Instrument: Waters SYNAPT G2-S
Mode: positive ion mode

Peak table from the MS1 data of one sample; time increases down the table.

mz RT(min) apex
111.010 0.61 7.5e3
144.992 0.61 4.8e3
182.079 0.69 2.6e4
170.092 0.69 1.8e4
171.149 0.69 5.1e3
203.052 0.69 4.9e3
144.102 0.75 5.8e6
166.084 0.75 7.0e4
182.057 0.75 3.6e4
160.096 0.75 2.9e4
132.077 0.75 2.3e4
365.103 0.75 2.1e4
141.066 0.75 1.7e4
138.054 0.75 1.2e4
212.102 0.75 6.5e3
164.920 0.75 5.4e3
130.086 0.75 3.5e3
114.066 0.83 4.3e4
144.065 0.83 2.8e4
100.076 0.83 2.0e4
344.058 0.83 1.4e4
130.050 0.83 1.3e4
128.071 0.83 1.1e4
112.051 0.83 5.9e3
189.123 0.83 5.3e3
156.076 0.83 4.3e3
159.076 0.83 3.4e3
217.154 0.83 3.3e3
227.101 0.83 2.5e3
152.031 0.89 1.1e4
267.057 0.89 1.0e4
290.134 0.89 3.4e3
142.938 0.89 2.8e3
215.015 0.95 1.9e5
236.997 0.95 2.1e4
423.006 0.95 1.4e4
437.970 0.95 5.6e3
132.987 0.95 4.3e3
252.970 0.95 4.0e3
404.995 0.95 3.5e3
